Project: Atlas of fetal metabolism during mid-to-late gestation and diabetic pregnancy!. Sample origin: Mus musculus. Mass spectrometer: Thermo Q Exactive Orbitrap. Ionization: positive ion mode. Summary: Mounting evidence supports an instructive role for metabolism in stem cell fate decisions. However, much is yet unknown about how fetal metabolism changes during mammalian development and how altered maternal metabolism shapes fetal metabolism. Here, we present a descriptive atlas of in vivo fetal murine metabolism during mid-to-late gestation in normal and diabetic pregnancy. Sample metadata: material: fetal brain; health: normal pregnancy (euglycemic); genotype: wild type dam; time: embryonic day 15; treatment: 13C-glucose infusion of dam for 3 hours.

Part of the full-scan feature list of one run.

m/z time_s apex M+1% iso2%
241.215 1371 1.2e4 - -
246.195 1371 1.2e4 - -
201.184 1371 1.1e4 - -
149.059 1371 1.1e4 - -
251.127 1371 1.1e4 - -
212.121 1371 1.1e4 - -
275.257 1371 9.7e3 - -
221.016 1371 9.3e3 - -
135.116 1371 9.2e3 - -
346.030 1371 9.2e3 - -
344.033 1371 9.1e3 - -
149.023 1375 1.9e5 10 -
447.913 1375 1.1e5 - -
250.179 1375 8.9e4 14 -
278.210 1375 8.9e4 20 -
430.886 1375 8.4e4 - -
432.884 1375 6.8e4 - -
205.085 1375 6.7e4 - -
212.105 1375 6.6e4 - -
330.169 1375 6.0e4 24 -
272.257 1375 5.5e4 - -
212.061 1375 5.3e4 - -
295.237 1375 4.9e4 - -
200.164 1375 4.8e4 - -
190.049 1375 4.6e4 - -
223.096 1375 4.0e4 - -
428.890 1375 4.0e4 - -
214.179 1375 3.9e4 - -
258.242 1375 3.7e4 - -
406.221 1375 3.6e4 - -
451.907 1375 3.4e4 - -
300.288 1375 3.2e4 - -
381.296 1375 3.1e4 - -
256.226 1375 2.9e4 - -
423.247 1375 2.8e4 - -
370.232 1375 2.7e4 - -
434.880 1375 2.7e4 - -
211.169 1375 2.6e4 - -
353.205 1375 2.6e4 - -
353.265 1375 2.5e4 - -
231.116 1375 2.5e4 - -
198.185 1375 2.5e4 - -
336.325 1375 2.3e4 - -
375.936 1375 2.0e4 - -
286.273 1375 1.9e4 - -
251.175 1375 1.9e4 - -
376.341 1375 1.8e4 - -
194.153 1375 1.8e4 - -
174.148 1375 1.8e4 - -
161.096 1375 1.8e4 - -
310.200 1375 1.7e4 - -
545.997 1375 1.7e4 - -
226.179 1375 1.6e4 - -
296.050 1375 1.6e4 - -
162.112 1375 1.6e4 - -
262.237 1375 1.6e4 - -
232.190 1375 1.5e4 - -
255.231 1375 1.5e4 - -
299.257 1375 1.5e4 - -
335.156 1375 1.5e4 - -
240.195 1375 1.5e4 - -
230.210 1375 1.5e4 - -
184.133 1375 1.5e4 - -
242.210 1375 1.5e4 - -
166.086 1375 1.5e4 - -
163.075 1375 1.4e4 - -
378.899 1375 1.4e4 - -
284.196 1375 1.3e4 - -
450.009 1375 1.2e4 - -
340.040 1375 1.1e4 - -
208.169 1375 1.1e4 - -
331.200 1375 1.1e4 - -
283.262 1375 1.1e4 - -
253.190 1375 1.1e4 - -
179.106 1375 9.3e3 - -
135.080 1375 8.9e3 - -
237.184 1375 8.4e3 - -
238.179 1378 1.2e5 18 -
249.195 1378 1.2e5 17 9
256.262 1378 1.1e5 18 -
383.216 1378 1.0e5 25 -
117.070 1378 9.4e4 - -
228.231 1378 7.3e4 - -
158.153 1378 7.1e4 - -
405.198 1378 5.2e4 21 -
200.200 1378 4.8e4 - -
172.169 1378 4.1e4 - -
220.169 1378 4.1e4 - -
212.176 1378 3.5e4 - -
186.185 1378 3.4e4 - -
355.367 1378 2.9e4 - -
214.216 1378 2.8e4 - -
212.081 1378 2.8e4 - -
242.247 1378 2.7e4 - -
680.477 1378 2.6e4 45 -
216.195 1378 2.5e4 - -
261.159 1378 2.2e4 - -
297.159 1378 2.2e4 - -
284.294 1378 2.1e4 - -
327.076 1378 2.0e4 - -
219.098 1378 2.0e4 - -
225.195 1378 1.8e4 - -
241.085 1378 1.8e4 - -
144.138 1378 1.7e4 - -
224.200 1378 1.6e4 - -
193.158 1378 1.6e4 - -
91.054 1378 1.5e4 - -
223.180 1378 1.5e4 - -
328.201 1378 1.5e4 - -
243.137 1378 1.5e4 - -
156.138 1378 1.5e4 - -
257.221 1378 1.5e4 - -
234.185 1378 1.4e4 - -
154.122 1378 1.4e4 - -
182.117 1378 1.4e4 - -
310.309 1378 1.3e4 - -
170.153 1378 1.2e4 - -
421.172 1378 1.1e4 - -
370.981 1378 1.1e4 - -
168.138 1378 9.6e3 - -
541.042 1378 8.8e3 - -
229.179 1378 8.3e3 - -
236.073 1381 2.1e5 10 -
219.047 1381 5.9e4 - -
181.133 1381 5.5e4 - -
210.185 1381 4.1e4 - -
151.086 1381 3.8e4 - -
188.957 1381 3.3e4 - -
190.957 1381 3.2e4 - -
180.101 1381 2.6e4 - -
227.211 1381 2.3e4 - -
226.122 1381 2.0e4 - -
433.355 1381 1.8e4 - -
230.117 1381 1.7e4 - -
162.091 1381 1.7e4 - -
122.096 1381 1.0e4 - -
299.304 1381 9.7e3 - -
166.122 1381 9.5e3 - -
119.085 1381 9.0e3 - -
220.132 1385 1.0e5 14 -
202.122 1385 8.9e4 - -
169.133 1385 7.5e4 - -
236.200 1385 2.5e4 - -
195.185 1385 1.9e4 - -
181.169 1385 1.8e4 - -
179.117 1385 1.1e4 - -
158.096 1389 3.9e4 - -
226.158 1389 2.3e4 - -
147.076 1389 1.6e4 - -
132.076 1389 1.5e4 - -
195.112 1389 1.3e4 - -
219.148 1389 9.3e3 - -
250.190 1389 7.2e3 - -
224.907 1389 6.0e3 - -
218.211 1392 7.5e4 - -
122.060 1392 4.6e4 - -
144.080 1392 2.2e4 - -
614.569 1392 1.1e4 - -
313.320 1392 9.5e3 - -
308.090 1392 8.9e3 - -
285.289 1392 7.3e3 - -
184.169 1395 2.0e4 - -
138.066 1395 1.7e4 - -
198.055 1395 1.2e4 - -
91.054 1395 4.7e3 - -
112.051 1399 4.5e3 - -
136.112 1403 1.1e4 - -
147.055 1403 7.2e3 - -
391.959 1403 6.8e3 - -
169.001 1410 1.5e4 - -
164.970 1410 1.1e4 - -
217.081 1410 5.1e3 - -
196.125 1410 4.2e3 - -
215.138 1410 3.9e3 - -
285.179 1410 3.5e3 - -
186.952 1414 1.7e4 - -
196.012 1414 1.6e4 - -
151.032 1414 6.4e3 - -
366.072 1414 5.8e3 - -
180.981 1417 2.0e4 - -
202.963 1417 1.1e4 - -
270.314 1417 8.3e3 - -
156.990 1417 8.1e3 - -
298.346 1417 6.6e3 - -
245.210 1417 3.6e3 - -
198.008 1421 6.6e3 - -
212.010 1424 1.9e4 - -
212.024 1424 7.0e3 - -
154.990 1428 7.1e4 - -
196.016 1428 2.8e4 - -
242.283 1428 2.7e4 19 -
113.964 1428 1.2e4 - -
196.994 1428 5.8e3 - -
178.986 1431 5.3e4 - -
214.252 1431 2.0e4 - -
210.028 1431 1.7e4 - -
183.992 1431 4.7e3 - -
257.098 1431 4.0e3 - -
151.974 1431 3.8e3 - -
194.005 1435 7.6e3 - -
